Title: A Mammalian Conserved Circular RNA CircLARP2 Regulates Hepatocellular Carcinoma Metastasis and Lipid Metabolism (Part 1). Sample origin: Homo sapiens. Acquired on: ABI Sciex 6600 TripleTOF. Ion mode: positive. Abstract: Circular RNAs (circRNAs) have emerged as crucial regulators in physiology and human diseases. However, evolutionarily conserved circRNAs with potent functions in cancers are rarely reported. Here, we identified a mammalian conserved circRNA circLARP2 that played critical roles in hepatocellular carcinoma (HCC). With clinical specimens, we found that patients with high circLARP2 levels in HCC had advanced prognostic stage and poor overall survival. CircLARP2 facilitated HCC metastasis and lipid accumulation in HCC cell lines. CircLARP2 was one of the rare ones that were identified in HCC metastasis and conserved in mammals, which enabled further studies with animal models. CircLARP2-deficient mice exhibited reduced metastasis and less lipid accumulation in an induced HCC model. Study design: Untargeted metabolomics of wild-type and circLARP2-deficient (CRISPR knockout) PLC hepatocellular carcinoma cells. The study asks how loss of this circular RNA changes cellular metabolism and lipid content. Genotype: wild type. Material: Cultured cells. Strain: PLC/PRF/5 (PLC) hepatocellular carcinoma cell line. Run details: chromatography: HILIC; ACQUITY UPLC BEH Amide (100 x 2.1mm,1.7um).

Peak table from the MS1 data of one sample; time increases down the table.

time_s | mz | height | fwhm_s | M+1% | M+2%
482 | 1424.0905 | 9.2e6 | 6 | 89 | 41
482 | 650.5110 | 8.2e6 | 7 | 37 | -
482 | 664.4659 | 4.5e6 | 9 | 62 | -
482 | 683.5469 | 4.2e6 | 8 | - | -
482 | 1505.1036 | 2.9e6 | 7 | 100 | -
483 | 1402.1132 | 5.9e6 | 6 | 105 | 58
483 | 720.5303 | 2.5e6 | 6 | 138 | -
484 | 808.5107 | 7.8e6 | 12 | 55 | -
484 | 1508.0636 | 4.0e6 | 7 | 104 | -
485 | 1405.0721 | 1.4e7 | 6 | 95 | 45
485 | 1427.0525 | 1.2e7 | 6 | 78 | 41
485 | 1358.8116 | 2.4e6 | 6 | 70 | -
485 | 1530.0470 | 2.4e6 | 5 | 89 | -
487 | 1430.0140 | 1.3e7 | 6 | 92 | 49
487 | 256.2626 | 2.8e6 | 13 | - | -
487 | 1216.0161 | 2.6e6 | 7 | 105 | -
487 | 1408.0331 | 2.8e7 | 7 | 77 | 39
487 | 742.4765 | 1.2e7 | 7 | 43 | 17
487 | 794.4894 | 7.5e6 | 7 | 41 | -
487 | 719.5688 | 4.2e6 | 8 | 54 | -
487 | 518.4915 | 4.1e6 | 6 | - | -
487 | 860.6061 | 4.1e6 | 6 | 57 | -
487 | 667.4278 | 3.2e6 | 7 | - | -
487 | 1078.7604 | 2.9e6 | 6 | - | -
487 | 727.0053 | 2.5e6 | 5 | - | -
487 | 842.5945 | 2.4e6 | 10 | - | -
487 | 269.2103 | 2.2e6 | 97 | - | -
487 | 283.2622 | 2.0e6 | 8 | - | -
489 | 880.5849 | 7.0e6 | 10 | 55 | 61
489 | 794.5547 | 4.1e6 | 8 | 34 | -
489 | 788.4714 | 3.5e6 | 9 | - | -
489 | 217.9661 | 1.7e6 | 7 | - | -
489 | 337.2728 | 1.9e6 | 25 | - | -
490 | 743.5379 | 5.2e6 | 6 | - | -
490 | 313.2727 | 3.2e6 | 11 | - | -
490 | 1563.0418 | 2.3e6 | 6 | 86 | -
491 | 876.5575 | 1.8e7 | 6 | 51 | 16
491 | 859.5311 | 1.5e7 | 6 | 49 | 19
491 | 834.5263 | 1.2e7 | 9 | 77 | 33
491 | 904.5865 | 9.4e6 | 8 | 56 | 20
491 | 857.5119 | 5.0e6 | 7 | 46 | -
491 | 903.4951 | 2.8e6 | 7 | - | -
491 | 897.4791 | 2.6e6 | 5 | - | -
491 | 1585.0237 | 2.0e6 | 6 | - | -
492 | 881.5129 | 1.6e7 | 6 | 43 | 19
492 | 776.5189 | 7.7e6 | 7 | 50 | -
492 | 736.4890 | 5.3e6 | 7 | 53 | -
492 | 1458.0473 | 5.0e6 | 9 | 69 | -
492 | 1586.0266 | 3.3e6 | 4 | - | -
492 | 809.5722 | 2.5e6 | 9 | - | -
492 | 595.4707 | 2.0e6 | 5 | - | -
492 | 736.5289 | 2.0e6 | 5 | - | -
493 | 676.5233 | 7.9e6 | 10 | 40 | -
493 | 852.5553 | 4.4e6 | 7 | 52 | -
493 | 696.5388 | 2.2e6 | 7 | - | -
494 | 251.1998 | 2.3e6 | 70 | - | -
494 | 686.5086 | 2.1e6 | 8 | - | -
495 | 1589.0610 | 2.0e6 | 5 | 101 | -
496 | 738.5632 | 6.5e6 | 9 | 52 | -
496 | 490.4605 | 2.4e6 | 8 | - | -
496 | 1460.0653 | 2.4e7 | 9 | 97 | 50
496 | 1434.0494 | 1.7e7 | 7 | 82 | 44
497 | 734.5682 | 8.8e6 | 7 | 46 | -
497 | 1484.0613 | 3.5e6 | 13 | 78 | -
497 | 1615.0730 | 3.4e6 | 9 | 118 | 66
497 | 1637.0572 | 3.1e6 | 9 | 62 | -
498 | 726.5410 | 5.6e6 | 8 | 45 | -
498 | 550.4893 | 4.6e6 | 14 | - | -
498 | 752.5776 | 3.4e6 | 7 | - | -
498 | 1278.8858 | 2.6e6 | 6 | 86 | -
498 | 833.5770 | 1.8e6 | 19 | - | -
498 | 322.2522 | 1.7e6 | 6 | - | -
499 | 907.5287 | 1.9e7 | 10 | 56 | 15
499 | 734.4949 | 1.3e7 | 15 | 47 | -
499 | 339.2884 | 9.4e6 | 8 | - | -
499 | 538.5182 | 7.8e6 | 6 | 37 | -
499 | 834.5818 | 5.1e6 | 8 | - | -
499 | 506.4921 | 2.1e6 | 3 | - | -
499 | 1771.0909 | 2.1e6 | 6 | - | -
500 | 930.6035 | 1.6e7 | 8 | 50 | 20
500 | 1010.6602 | 3.9e6 | 6 | - | -
500 | 923.4959 | 3.1e6 | 10 | 40 | -
500 | 217.9614 | 1.9e6 | 14 | - | -
500 | 691.5641 | 1.9e6 | 4 | - | -
501 | 672.5398 | 6.7e6 | 5 | 50 | -
501 | 651.5329 | 4.6e6 | 9 | 54 | -
501 | 929.5092 | 3.0e6 | 9 | - | -
501 | 1032.6414 | 1.9e6 | 8 | - | -
501 | 1560.0934 | 1.9e6 | 9 | - | -
501 | 831.5703 | 2.6e7 | 17 | 32 | -
501 | 762.5412 | 1.8e7 | 7 | 42 | -
501 | 621.4862 | 1.4e7 | 7 | 40 | -
501 | 654.5282 | 1.2e7 | 6 | 44 | -
501 | 549.4866 | 1.1e7 | 17 | - | -
501 | 1510.0809 | 8.0e6 | 8 | 89 | 38
501 | 764.5552 | 7.4e6 | 7 | 43 | 21
501 | 492.4762 | 6.0e6 | 7 | 37 | -
501 | 594.4840 | 4.6e6 | 8 | - | -
501 | 699.5390 | 3.8e6 | 7 | - | -
501 | 774.5652 | 3.2e6 | 14 | 44 | -
501 | 786.5975 | 2.7e6 | 8 | - | -
501 | 340.2920 | 2.5e6 | 10 | - | -
501 | 1492.0357 | 2.4e6 | 8 | 103 | -
501 | 756.4770 | 2.4e6 | 9 | - | -
501 | 812.5201 | 1.7e6 | 6 | - | -
502 | 708.5527 | 4.2e6 | 9 | 48 | -
502 | 785.5158 | 2.2e6 | 7 | - | -
504 | 716.5201 | 1.1e7 | 16 | 44 | -
504 | 802.5336 | 1.1e7 | 9 | - | -
504 | 1265.7306 | 2.6e6 | 7 | - | -
504 | 1424.0497 | 2.2e6 | 4 | - | -
504 | 857.5129 | 1.7e6 | 6 | - | -
505 | 768.4921 | 9.4e6 | 10 | 52 | 18
505 | 760.5109 | 7.4e6 | 18 | - | -
505 | 693.4455 | 2.7e6 | 7 | - | -
505 | 814.4865 | 2.5e6 | 10 | - | -
505 | 820.5045 | 6.1e6 | 8 | 46 | 15
505 | 784.5147 | 4.2e6 | 7 | - | -
505 | 776.5181 | 1.7e6 | 9 | - | -
506 | 1482.0471 | 4.2e6 | 7 | 119 | -
506 | 521.4553 | 3.5e6 | 9 | 45 | -
506 | 1366.7887 | 3.1e6 | 6 | - | -
506 | 750.5054 | 2.0e6 | 12 | - | -
506 | 882.4741 | 1.8e6 | 7 | - | -
507 | 662.4739 | 6.0e6 | 8 | 32 | -
507 | 1366.4553 | 4.6e6 | 4 | - | -
507 | 786.4755 | 2.6e6 | 6 | 51 | -
507 | 394.4031 | 2.1e6 | 5 | - | -
508 | 810.5269 | 4.7e6 | 12 | 59 | -
508 | 587.5019 | 3.6e6 | 7 | 47 | -
508 | 879.5753 | 1.7e6 | 8 | - | -
510 | 1419.0870 | 9.3e6 | 6 | 96 | 41
510 | 1441.0689 | 6.3e6 | 5 | 82 | 51
510 | 652.4660 | 4.4e6 | 9 | 41 | -
510 | 1522.0764 | 1.9e6 | 8 | - | -
511 | 742.5357 | 1.3e7 | 22 | - | -
511 | 1378.1094 | 6.5e6 | 5 | 90 | 43
511 | 789.5606 | 5.8e6 | 11 | - | -
511 | 1400.0895 | 5.2e6 | 5 | 96 | -
511 | 1486.0816 | 5.1e6 | 9 | 101 | -
511 | 814.5349 | 4.1e6 | 8 | 59 | -
511 | 906.6004 | 4.0e6 | 8 | 71 | -
511 | 736.5822 | 3.7e6 | 8 | 35 | -
511 | 750.5403 | 2.9e6 | 8 | - | -
511 | 736.5464 | 2.2e6 | 6 | 53 | -
512 | 1445.1040 | 5.7e6 | 6 | 99 | 46
512 | 773.5096 | 2.6e6 | 8 | 49 | -
512 | 672.5499 | 2.1e6 | 7 | - | -
512 | 1508.0614 | 2.1e6 | 6 | 98 | -
513 | 1467.0863 | 3.3e6 | 5 | 94 | 82
513 | 712.4899 | 2.8e6 | 9 | 43 | -
513 | 662.5099 | 1.6e7 | 8 | 34 | -
513 | 834.5837 | 1.5e7 | 8 | 56 | 15
513 | 788.5571 | 1.3e7 | 17 | - | -
513 | 721.5832 | 1.2e7 | 7 | 26 | -
513 | 856.5830 | 1.1e7 | 9 | 60 | -
513 | 680.5438 | 5.6e6 | 7 | - | -
513 | 794.5091 | 4.7e6 | 8 | 51 | -
513 | 836.5404 | 4.3e6 | 11 | 49 | -
513 | 1512.0930 | 4.0e6 | 8 | 55 | -
513 | 698.5550 | 3.2e6 | 7 | 42 | -
513 | 518.4921 | 3.0e6 | 8 | - | -
513 | 671.5470 | 2.9e6 | 9 | - | -
513 | 1103.6785 | 2.8e6 | 6 | - | -
514 | 1422.0491 | 2.3e6 | 5 | - | -
514 | 519.4954 | 1.8e6 | 4 | - | -
514 | 1081.6982 | 1.7e6 | 7 | - | -
514 | 1382.0741 | 1.7e6 | 3 | - | -
515 | 848.6072 | 3.3e6 | 7 | 70 | -
515 | 870.5894 | 3.2e6 | 7 | - | -
516 | 714.5028 | 1.8e7 | 7 | 46 | -
516 | 764.5567 | 1.6e7 | 7 | 47 | -
516 | 613.5174 | 1.0e7 | 7 | 39 | 10
516 | 1024.6749 | 3.7e6 | 7 | - | -
516 | 761.5134 | 3.5e6 | 19 | - | -
516 | 506.4921 | 2.5e6 | 8 | - | -
516 | 1104.6816 | 1.8e6 | 6 | - | -
517 | 1227.7548 | 2.5e7 | 7 | 64 | 34
517 | 788.5201 | 1.7e7 | 7 | 56 | 23
517 | 547.4708 | 1.6e7 | 7 | 28 | -
517 | 1536.0960 | 4.8e6 | 12 | 91 | 54
517 | 1472.0632 | 4.3e6 | 6 | 73 | -
517 | 647.5018 | 3.9e6 | 7 | 54 | -
517 | 886.5506 | 2.6e6 | 8 | 35 | -
517 | 908.5329 | 2.4e6 | 10 | - | -
517 | 1082.6999 | 1.9e6 | 6 | - | -
518 | 520.5076 | 3.5e6 | 9 | 33 | -
518 | 1006.6654 | 3.2e6 | 7 | - | -
518 | 710.4716 | 3.0e6 | 7 | 54 | -
518 | 1244.7834 | 1.7e6 | 8 | 80 | -
518 | 762.5617 | 3.5e6 | 6 | 46 | -
518 | 840.5491 | 3.5e6 | 11 | 56 | -
518 | 870.5214 | 2.6e6 | 8 | - | -
519 | 1560.0967 | 5.1e6 | 6 | 78 | -
519 | 1209.7436 | 3.2e6 | 7 | 75 | -
519 | 1265.7093 | 2.4e6 | 8 | 56 | -
519 | 1230.7612 | 1.9e6 | 7 | - | -
521 | 738.5051 | 2.5e7 | 8 | 51 | -
521 | 1062.6518 | 6.0e6 | 7 | 72 | -
521 | 1022.6610 | 2.5e6 | 6 | 47 | -
522 | 1340.8957 | 9.9e6 | 8 | 158 | -
522 | 597.4862 | 9.0e6 | 8 | 42 | -
522 | 704.5741 | 5.4e6 | 12 | 27 | -
522 | 810.6021 | 4.6e6 | 10 | 65 | -
522 | 1040.6703 | 4.4e6 | 9 | 86 | 30
522 | 878.5728 | 4.0e6 | 12 | 38 | -
522 | 822.5259 | 2.6e6 | 8 | 51 | -
522 | 366.1384 | 1.8e6 | 6 | - | -
522 | 862.5510 | 1.7e6 | 32 | - | -
523 | 883.5286 | 2.9e6 | 11 | 53 | -
523 | 737.5542 | 1.8e6 | 7 | - | -
523 | 738.5418 | 7.3e6 | 8 | 47 | -
523 | 846.5219 | 2.3e6 | 8 | - | -
524 | 688.5256 | 1.9e7 | 16 | - | -
524 | 715.5732 | 1.8e7 | 8 | 37 | 9
524 | 828.5495 | 1.6e7 | 9 | 49 | -
524 | 764.5203 | 6.4e6 | 6 | - | -
524 | 313.2728 | 4.4e6 | 26 | 21 | -
524 | 686.5076 | 4.1e6 | 8 | 50 | -
524 | 752.5570 | 3.4e6 | 9 | 58 | -
524 | 536.5024 | 3.1e6 | 9 | - | -
524 | 861.5465 | 2.8e6 | 12 | - | -
525 | 1448.0655 | 4.0e6 | 7 | 85 | 48
525 | 808.5037 | 3.1e6 | 11 | 41 | -
525 | 844.5229 | 2.2e6 | 10 | - | -
525 | 666.4326 | 2.0e6 | 7 | - | -
525 | 650.4377 | 1.8e6 | 8 | - | -
526 | 1436.0659 | 8.4e6 | 6 | 86 | 58
526 | 720.4962 | 4.6e6 | 7 | 48 | -
526 | 1562.1086 | 2.9e6 | 13 | 68 | -
526 | 1458.0468 | 2.7e6 | 5 | 98 | -
526 | 1546.0737 | 2.4e6 | 5 | 65 | -
526 | 802.4909 | 1.7e6 | 6 | - | -
527 | 741.5514 | 1.0e7 | 8 | 58 | -
527 | 651.5334 | 5.2e6 | 9 | 40 | -
527 | 1524.0981 | 4.7e6 | 7 | 98 | 68
527 | 1496.0637 | 2.9e6 | 7 | 96 | -
527 | 613.5175 | 2.1e7 | 7 | 54 | 12
527 | 589.5176 | 9.9e6 | 10 | 33 | 15
527 | 1474.0823 | 7.1e6 | 8 | 97 | 58
527 | 689.5284 | 5.6e6 | 16 | - | -
528 | 776.5565 | 1.9e7 | 10 | - | -
528 | 890.5720 | 3.8e6 | 7 | 66 | -
528 | 895.5285 | 3.5e6 | 8 | 58 | -
528 | 1487.0853 | 2.7e6 | 10 | - | -
528 | 585.5631 | 2.4e6 | 8 | - | -
528 | 771.5616 | 2.3e6 | 8 | - | -
528 | 1275.7501 | 2.0e6 | 3 | - | -
528 | 888.5656 | 2.0e6 | 12 | - | -
528 | 681.4449 | 1.7e6 | 10 | - | -
529 | 882.5984 | 4.9e6 | 12 | 61 | -
529 | 904.5885 | 4.2e6 | 12 | - | -
530 | 712.5245 | 8.1e6 | 10 | 55 | -
530 | 909.5443 | 3.7e6 | 10 | 47 | -
530 | 873.5460 | 3.2e6 | 7 | 51 | -
530 | 750.5044 | 2.7e6 | 6 | 70 | -
530 | 918.6042 | 2.1e6 | 6 | - | -
530 | 810.5267 | 1.7e6 | 10 | 73 | -
531 | 834.5847 | 1.4e7 | 10 | 53 | 12
531 | 628.5362 | 1.0e7 | 13 | 27 | -
531 | 1047.6928 | 5.3e6 | 5 | 71 | 33
531 | 790.5325 | 4.1e6 | 6 | 51 | -
531 | 1103.6582 | 4.0e6 | 6 | 73 | 35
531 | 887.5614 | 3.2e6 | 14 | - | -
531 | 816.6456 | 3.2e6 | 6 | 60 | -
531 | 850.5942 | 2.2e6 | 7 | 56 | -
531 | 1082.7285 | 1.9e6 | 6 | 72 | -
532 | 1110.7598 | 4.9e6 | 7 | 61 | -
532 | 584.5599 | 4.3e6 | 8 | - | -
532 | 797.5283 | 3.6e6 | 7 | - | -
532 | 736.4865 | 2.5e6 | 6 | - | -
532 | 932.6199 | 2.1e6 | 14 | - | -
532 | 1065.7019 | 2.0e7 | 7 | 68 | 20
532 | 639.5334 | 7.6e6 | 9 | 51 | -
532 | 1406.8106 | 3.3e6 | 6 | 70 | -
532 | 526.5180 | 2.7e6 | 8 | 35 | -
533 | 714.5049 | 2.0e7 | 8 | 49 | 13
533 | 804.5498 | 1.3e7 | 14 | 55 | -
533 | 573.4865 | 7.7e6 | 8 | 37 | -
533 | 1384.8295 | 5.6e6 | 6 | 70 | 31
533 | 611.5384 | 4.5e6 | 7 | 42 | 15
533 | 1462.0825 | 3.7e6 | 6 | 108 | 52
533 | 786.5271 | 3.0e6 | 20 | - | -
533 | 1500.0938 | 2.9e6 | 14 | 99 | -
533 | 1488.0949 | 2.8e6 | 11 | 107 | 39
533 | 1527.1145 | 2.2e6 | 10 | - | -
533 | 834.5215 | 2.1e6 | 9 | - | -
533 | 708.4947 | 2.0e6 | 5 | - | -
533 | 728.5575 | 1.9e6 | 6 | - | -
533 | 838.6290 | 1.8e6 | 9 | - | -
534 | 339.2887 | 2.9e7 | 18 | - | -
534 | 748.5116 | 4.8e6 | 9 | 32 | -
534 | 820.6057 | 2.9e6 | 7 | 58 | -
534 | 747.5147 | 2.8e6 | 5 | - | -
535 | 900.6018 | 4.8e6 | 7 | 63 | -
535 | 752.5787 | 2.6e6 | 6 | - | -
535 | 856.5838 | 8.8e6 | 8 | 60 | -
536 | 860.6075 | 7.6e6 | 8 | 47 | -
536 | 536.5026 | 6.2e6 | 6 | 40 | -
536 | 878.6170 | 5.9e6 | 6 | 60 | -
536 | 734.5677 | 4.7e6 | 10 | - | -
536 | 662.4483 | 3.5e6 | 6 | - | -
536 | 1041.7029 | 2.9e6 | 8 | - | -
537 | 502.4971 | 6.7e6 | 8 | 37 | -
537 | 663.4521 | 3.2e6 | 8 | 45 | -
537 | 818.6602 | 2.0e6 | 8 | 54 | -
537 | 742.5681 | 1.7e6 | 10 | 63 | -
538 | 844.6150 | 9.9e6 | 8 | 54 | 19
538 | 1062.6310 | 9.1e6 | 8 | 54 | -
538 | 635.5018 | 3.1e6 | 6 | - | -
538 | 734.5319 | 2.7e6 | 5 | - | -
538 | 1482.0497 | 1.7e6 | 7 | 69 | -
539 | 264.2679 | 2.1e7 | 8 | 21 | -
539 | 597.4864 | 1.7e7 | 7 | 42 | 11
539 | 676.5254 | 1.1e7 | 8 | - | -
539 | 814.5724 | 1.0e7 | 15 | 54 | -
539 | 1069.7336 | 8.4e6 | 8 | 64 | 27
539 | 862.6226 | 7.9e6 | 8 | 53 | -
539 | 682.5592 | 4.5e6 | 8 | 55 | -
539 | 760.4850 | 4.0e6 | 8 | 63 | -
539 | 563.5024 | 3.7e6 | 15 | 48 | -
539 | 799.5925 | 3.4e6 | 5 | 50 | -
539 | 816.5475 | 3.0e6 | 11 | 73 | -
539 | 538.5183 | 3.0e6 | 8 | - | -
539 | 252.2680 | 1.8e6 | 6 | - | -
539 | 539.5215 | 1.7e6 | 7 | - | -
539 | 714.5413 | 2.1e7 | 16 | 45 | -
539 | 776.5198 | 8.9e6 | 8 | 63 | -
539 | 816.5880 | 5.6e6 | 18 | 42 | -
539 | 760.5836 | 4.2e6 | 16 | 57 | -
539 | 282.2784 | 4.0e6 | 11 | 32 | -
539 | 1181.7494 | 2.8e6 | 7 | 75 | -
539 | 779.5738 | 2.6e6 | 12 | - | -
539 | 721.4593 | 2.3e6 | 6 | - | -
539 | 1210.8092 | 1.8e6 | 5 | 112 | -
540 | 691.5737 | 1.5e7 | 7 | 40 | 10
540 | 858.5983 | 8.4e6 | 8 | 52 | -
540 | 797.5283 | 3.3e6 | 6 | - | -
540 | 722.5685 | 3.2e6 | 7 | 55 | -
540 | 735.5712 | 2.3e6 | 14 | - | -
540 | 662.5105 | 2.1e6 | 7 | - | -
540 | 1238.8400 | 2.0e6 | 5 | 88 | -
541 | 752.5184 | 1.5e7 | 6 | 43 | -
541 | 775.5454 | 4.0e6 | 15 | - | -
541 | 884.6053 | 3.5e6 | 8 | - | -
541 | 798.5348 | 2.9e6 | 7 | - | -
541 | 1064.6340 | 2.5e6 | 9 | - | -
541 | 768.4923 | 2.0e6 | 7 | - | -
541 | 1486.0778 | 1.8e6 | 3 | - | -
542 | 340.2921 | 8.0e6 | 18 | - | -
542 | 668.5448 | 7.4e6 | 8 | 45 | -
542 | 728.5192 | 2.3e6 | 7 | - | -
542 | 820.5815 | 1.7e7 | 8 | 51 | 22
542 | 636.4940 | 1.0e7 | 8 | 42 | -
542 | 708.5400 | 9.1e6 | 7 | 34 | -
542 | 811.6003 | 2.3e6 | 6 | - | -
542 | 687.5587 | 2.1e6 | 5 | - | -
543 | 716.5561 | 2.2e7 | 11 | 47 | -
543 | 736.5837 | 8.2e6 | 7 | 57 | -
543 | 844.5792 | 5.4e6 | 5 | - | -
543 | 746.5129 | 4.2e6 | 17 | - | -
543 | 883.5296 | 3.7e6 | 3 | 54 | -
543 | 506.4923 | 3.3e6 | 7 | - | -
543 | 786.4995 | 3.3e6 | 4 | - | -
543 | 556.5287 | 3.3e6 | 5 | - | -
543 | 840.5872 | 2.2e6 | 4 | - | -
544 | 844.5238 | 7.2e6 | 7 | 58 | -
544 | 861.5457 | 5.8e6 | 5 | - | -
544 | 933.5464 | 3.7e6 | 3 | - | -
544 | 1513.1004 | 2.5e6 | 5 | - | -
544 | 896.5363 | 2.4e6 | 3 | - | -
544 | 615.5330 | 2.1e6 | 6 | - | -
544 | 1536.0964 | 1.0e7 | 4 | 81 | -
544 | 906.6028 | 2.9e6 | 6 | - | -
545 | 623.5023 | 1.7e7 | 7 | 49 | -
545 | 1550.1130 | 1.3e7 | 7 | 109 | 57
545 | 928.5872 | 1.2e7 | 5 | 57 | -
545 | 878.5712 | 7.5e6 | 6 | - | -
545 | 803.6243 | 4.0e6 | 7 | - | -
545 | 1525.1040 | 2.5e6 | 4 | - | -
545 | 534.4872 | 2.1e6 | 6 | - | -
546 | 750.5628 | 1.3e7 | 7 | 44 | -
546 | 911.5617 | 1.2e7 | 5 | 41 | -
546 | 904.5897 | 5.7e6 | 8 | - | -
546 | 1634.1095 | 4.4e6 | 4 | - | -
546 | 753.5585 | 3.2e6 | 6 | - | -
546 | 1636.1162 | 2.2e6 | 4 | - | -
547 | 1562.1115 | 1.4e7 | 7 | 93 | 65
547 | 1588.1310 | 8.2e6 | 6 | 112 | 61
547 | 1531.1117 | 6.3e6 | 3 | - | -
548 | 1570.1161 | 2.0e7 | 4 | 115 | 64
548 | 1467.1212 | 1.9e7 | 5 | 103 | 67
548 | 1459.1180 | 1.3e7 | 5 | 102 | -
548 | 908.6140 | 1.0e7 | 7 | - | -
548 | 1448.1201 | 6.7e6 | 6 | - | -
548 | 1576.1307 | 5.2e6 | 6 | 130 | -
548 | 786.5363 | 3.1e6 | 5 | - | -
549 | 1638.1447 | 2.5e7 | 5 | 92 | 55
549 | 802.5721 | 1.4e7 | 7 | 66 | -
549 | 767.5717 | 9.8e6 | 12 | - | -
